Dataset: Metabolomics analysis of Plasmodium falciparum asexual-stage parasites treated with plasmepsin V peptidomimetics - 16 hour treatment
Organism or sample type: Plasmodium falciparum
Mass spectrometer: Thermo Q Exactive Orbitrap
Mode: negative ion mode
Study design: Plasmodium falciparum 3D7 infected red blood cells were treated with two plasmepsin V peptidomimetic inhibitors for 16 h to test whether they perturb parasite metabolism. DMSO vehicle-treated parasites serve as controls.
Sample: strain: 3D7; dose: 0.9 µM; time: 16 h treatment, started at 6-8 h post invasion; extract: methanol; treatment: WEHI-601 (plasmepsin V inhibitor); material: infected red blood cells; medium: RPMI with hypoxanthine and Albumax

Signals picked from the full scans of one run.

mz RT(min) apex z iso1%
177.041 12.96 1.6e6 1 7
100.986 13.06 5.1e5 - -
290.088 13.09 1.5e6 1 13
94.981 13.13 3.0e5 - -
165.041 13.14 2.3e6 1 6
156.943 13.21 3.2e5 - -
204.913 13.24 5.0e5 1 3
253.093 13.34 3.9e5 1 9
368.038 13.39 4.4e5 1 14
346.056 13.42 3.7e6 1 12
165.020 13.42 2.3e6 - -
121.030 13.42 3.7e5 1 9
318.077 13.44 5.2e5 1 13
684.086 13.50 4.2e5 1 24
662.103 13.55 8.3e6 1 26
96.970 13.55 7.3e5 - -
700.059 13.55 2.9e5 1 29
540.052 13.58 1.4e6 1 19
98.967 13.58 4.5e5 - -
195.051 13.61 1.9e7 1 7
203.054 13.61 3.5e5 1 5
377.130 13.63 7.6e5 1 14
211.001 13.63 3.1e5 - -
698.081 13.66 4.4e5 1 26
219.028 13.66 3.4e5 - -
239.031 13.66 2.9e5 - -
181.072 13.68 1.2e7 1 7
98.967 13.68 1.5e6 - -
165.041 13.79 1.3e6 - -
98.967 13.80 3.7e6 - -
92.928 13.80 3.1e5 - -
217.048 13.85 4.4e7 1 7
134.895 13.85 6.7e5 - -
246.057 13.85 4.2e5 1 7
373.209 13.87 7.0e5 1 20
132.868 13.87 3.4e5 - -
94.925 13.87 3.1e5 - -
92.928 13.88 4.3e5 - -
228.099 13.88 3.2e5 1 9
108.902 13.93 1.2e6 - -
110.899 13.93 8.5e5 - -
418.113 13.93 2.9e5 1 21
184.832 13.95 2.8e5 - -
275.054 13.96 8.6e6 1 10
245.078 13.96 5.3e5 1 13
208.935 13.96 3.1e5 - -
258.764 13.96 3.1e5 - -
330.077 13.96 3.0e5 - -
96.970 13.98 1.2e7 1 1
166.028 13.98 7.7e5 1 8
239.077 14.01 4.6e5 1 10
261.138 14.04 2.7e6 1 15
134.865 14.04 3.5e5 - -
169.834 14.06 3.3e5 - -
713.476 14.07 4.1e6 1 40
170.833 14.07 6.7e5 - -
172.831 14.07 5.3e5 - -
215.033 14.09 8.6e6 1 8
130.051 14.09 1.4e6 1 6
88.040 14.09 8.4e5 - -
168.836 14.09 4.6e5 - -
275.087 14.10 5.6e5 1 12
417.965 14.10 5.3e5 - -
134.926 14.10 3.6e5 - -
382.007 14.10 3.5e5 - -
380.009 14.12 6.6e5 - -
306.040 14.12 4.3e5 - -
328.059 14.12 4.1e5 - -
487.306 14.13 1.0e7 1 27
272.089 14.13 8.8e5 1 12
166.039 14.13 4.8e5 - -
651.117 14.13 4.3e5 1 27
306.076 14.15 5.9e7 1 12
613.162 14.17 5.9e5 1 31
197.808 14.18 7.2e5 - -
195.811 14.18 5.2e5 - -
199.805 14.18 3.4e5 - -
306.137 14.18 2.9e5 - -
344.033 14.20 2.6e6 1 13
152.535 14.20 1.6e6 2 13
490.306 14.20 1.0e6 - -
203.995 14.20 4.8e5 - -
88.040 14.21 1.9e6 1 4
130.062 14.23 4.1e6 1 6
168.018 14.29 9.3e5 1 5
230.019 14.29 6.5e5 1 6
334.126 14.31 3.3e5 1 14
298.115 14.32 6.0e5 1 10
118.051 14.34 1.9e6 1 5
154.062 14.35 5.4e6 1 8
244.059 14.35 1.4e6 1 7
182.059 14.37 4.8e5 1 7
192.018 14.37 2.9e5 - -
531.255 14.45 5.4e5 1 32
247.094 14.53 3.7e5 1 11
421.870 14.54 3.5e5 - -
146.046 14.59 4.7e7 1 6
184.002 14.59 6.3e6 1 6
128.035 14.59 2.6e6 1 6
239.968 14.59 1.1e6 1 6
